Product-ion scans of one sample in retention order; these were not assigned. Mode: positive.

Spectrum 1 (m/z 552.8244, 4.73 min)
strong (>30%): 136.0753 193.0972 221.0913
medium (5-30%): 86.0962 175.1207 194.1000 243.1349 258.1082 271.1800 288.1993 334.1778 371.1940 401.2831 514.3751

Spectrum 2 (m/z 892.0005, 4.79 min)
strong (>30%): 136.0750 181.0973 292.1283 342.2375 421.1721 891.9985
medium (5-30%): 183.1510 211.1449 264.1364 275.1039 293.1314 422.1795 681.4221 681.9175

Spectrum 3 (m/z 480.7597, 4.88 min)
strong (>30%): 136.0762
medium (5-30%): 70.0673 119.0500 137.0779 169.1330 181.0984 202.0868 227.1040 275.1020 292.1301 421.1730 457.7326 466.2411
weak (<5%): 352.6612

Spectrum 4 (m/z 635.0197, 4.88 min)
strong (>30%): 136.0754 181.0973
medium (5-30%): 70.0667 119.0491 137.0783 147.0443 169.1338 230.1117 231.1690 258.0793 258.1086 275.1015 292.1285 421.1753

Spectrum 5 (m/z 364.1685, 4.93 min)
strong (>30%): 120.0809 326.1439
medium (5-30%): 103.0536 121.0828 171.0797 222.1004 262.1245 285.1277 317.1423 349.6511 358.1570
weak (<5%): 166.0898 349.1547

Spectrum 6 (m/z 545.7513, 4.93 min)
strong (>30%): 358.1626 399.6790 400.1791 413.6751
medium (5-30%): 120.0803 326.1479 335.1606 349.1529 358.6613 422.6826 423.1861 472.2167 472.7160 545.7483

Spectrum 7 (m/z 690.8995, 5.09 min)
strong (>30%): 136.0760 249.1600 334.1770
medium (5-30%): 86.0982 193.0999 243.1344 250.1601 277.1559 288.2032 371.1977 401.2869 463.2221 514.3677 642.4273

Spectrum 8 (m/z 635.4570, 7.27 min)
strong (>30%): 337.2064 355.2165
medium (5-30%): 338.2088 356.2195 635.4539
weak (<5%): 261.1039 319.1965 357.2204 373.2279

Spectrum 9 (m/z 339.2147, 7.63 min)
strong (>30%): 321.2116
medium (5-30%): 322.2158

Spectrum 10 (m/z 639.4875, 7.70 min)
strong (>30%): 339.2206 357.2319
medium (5-30%): 321.2111 340.2230 358.2370 375.2419 376.2465 639.4832

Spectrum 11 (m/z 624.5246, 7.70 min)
strong (>30%): 622.0289
medium (5-30%): 323.2556 540.0060
weak (<5%): 325.2356 477.9902 558.0170

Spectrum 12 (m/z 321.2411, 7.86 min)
strong (>30%): 321.2402

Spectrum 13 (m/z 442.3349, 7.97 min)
strong (>30%): 442.3315
medium (5-30%): 396.3267
weak (<5%): 353.2439 397.3361

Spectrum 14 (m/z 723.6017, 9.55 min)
strong (>30%): 723.6006
weak (<5%): 183.0433 184.0724 599.5002 600.5057 601.5148 720.5845 721.4788 721.5851

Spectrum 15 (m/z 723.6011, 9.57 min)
strong (>30%): 723.6000
medium (5-30%): 184.0739
weak (<5%): 123.1156 263.2347 337.2722 599.5043 600.5085 601.5171 720.5919 721.4740

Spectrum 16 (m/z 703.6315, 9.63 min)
strong (>30%): 703.6320
medium (5-30%): 184.0723 384.3261
weak (<5%): 313.2768 385.3335 401.3459 402.3546 574.4876 602.5263 603.5347 605.5480 665.5931 682.5947

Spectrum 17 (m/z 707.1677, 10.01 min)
strong (>30%): 707.1675
medium (5-30%): 184.0751 223.0667 224.0605 225.0466 281.0484 285.0128 355.0701 356.0670 357.0733 359.0282 361.0247
weak (<5%): 301.0609 360.0285

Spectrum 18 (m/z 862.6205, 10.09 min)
strong (>30%): 264.2683 520.5100 521.5123
medium (5-30%): 184.0723 265.2714 282.2786 283.0176 283.9990 502.5031 577.5207 603.5319 844.6187 845.6213 859.5400

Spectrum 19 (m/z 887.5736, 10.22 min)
strong (>30%): 887.5698
weak (<5%): 184.0740 283.0219 284.0004 305.9832 384.7381 605.5415 645.3426 717.6044 884.5146 885.5477

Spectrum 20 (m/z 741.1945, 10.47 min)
strong (>30%): 149.0455 184.0730 239.0952 299.0623 359.0283 415.0394
medium (5-30%): 167.0547 225.0412 281.0511 300.0638 301.0596 341.0173 344.9742 355.0716

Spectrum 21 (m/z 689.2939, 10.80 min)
strong (>30%): 521.3818 522.3859 547.4730
medium (5-30%): 296.2950 355.2836 411.3495 523.3884 548.4730
weak (<5%): 549.4760

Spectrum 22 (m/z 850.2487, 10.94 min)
strong (>30%): 299.0614 355.0699 359.0302 371.1038
medium (5-30%): 223.0629 281.0545 285.0107 300.0620 356.0683 357.0729 360.0240 372.1025 429.0893 445.1196

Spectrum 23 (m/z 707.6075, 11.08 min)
strong (>30%): 707.6072
medium (5-30%): 705.5903
weak (<5%): 203.0554 705.5350

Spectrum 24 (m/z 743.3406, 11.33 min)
strong (>30%): 575.4276 576.4294
medium (5-30%): 148.9948 184.0749 465.3962 577.4357
weak (<5%): 487.3825

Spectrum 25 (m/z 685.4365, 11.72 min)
strong (>30%): 685.4360
weak (<5%): 683.4099

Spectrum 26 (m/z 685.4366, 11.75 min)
strong (>30%): 685.4366

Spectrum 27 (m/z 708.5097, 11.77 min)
strong (>30%): 495.2657 551.3311 552.3323 607.3928 608.3955 663.4531 664.4598
medium (5-30%): 439.2098 440.2119 496.2688 577.4471 609.3999 665.4719
weak (<5%): 553.3390

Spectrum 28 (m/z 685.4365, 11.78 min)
strong (>30%): 685.4364

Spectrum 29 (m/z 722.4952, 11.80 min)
strong (>30%): 685.4370
medium (5-30%): 495.2665 551.3274 607.3914 608.3975 663.4553 686.4383
weak (<5%): 552.3350 664.4572

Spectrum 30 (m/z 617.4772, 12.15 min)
strong (>30%): 615.5787 617.4779
medium (5-30%): 475.9895 540.0171 558.0220 615.5123

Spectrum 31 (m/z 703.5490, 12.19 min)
strong (>30%): 703.5468
medium (5-30%): 293.2122 321.2383 383.3087 411.3434 447.3069 615.4935 701.5410
weak (<5%): 419.2748 449.3265 587.4652 616.5027

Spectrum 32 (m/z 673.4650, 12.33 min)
strong (>30%): 605.4755 606.4792
medium (5-30%): 327.2492 411.3510 489.3919 607.4873
weak (<5%): 349.2316 355.2889 468.4087 671.4982

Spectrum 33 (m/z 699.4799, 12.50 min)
strong (>30%): 631.4912 632.4947
medium (5-30%): 409.3327 521.4577 543.4390 633.4976
weak (<5%): 349.2410 353.2671

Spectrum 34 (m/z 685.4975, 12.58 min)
strong (>30%): 617.5129 618.5159 683.5241
medium (5-30%): 619.5209 682.5680
weak (<5%): 301.2129

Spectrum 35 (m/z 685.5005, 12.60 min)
strong (>30%): 617.5117 618.5161 683.5235
medium (5-30%): 619.5170 682.5673

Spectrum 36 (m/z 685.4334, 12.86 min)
strong (>30%): 619.4907 685.4348
medium (5-30%): 620.4897 683.5231

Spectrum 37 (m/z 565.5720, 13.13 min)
strong (>30%): 282.2792 310.3128
medium (5-30%): 281.2949 283.2816 299.3074 309.3262 311.3166 327.3385 328.3398 565.5723

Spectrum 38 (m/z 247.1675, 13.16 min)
strong (>30%): 124.0870
medium (5-30%): 148.0863 165.1156
weak (<5%): 107.0625

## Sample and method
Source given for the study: food metagenome
MS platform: maXis
Study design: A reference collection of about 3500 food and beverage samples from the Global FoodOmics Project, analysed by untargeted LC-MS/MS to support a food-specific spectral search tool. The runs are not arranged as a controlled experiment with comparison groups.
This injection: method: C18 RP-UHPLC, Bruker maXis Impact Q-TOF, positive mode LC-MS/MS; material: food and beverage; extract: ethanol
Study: Global Foodomics dataset 3500
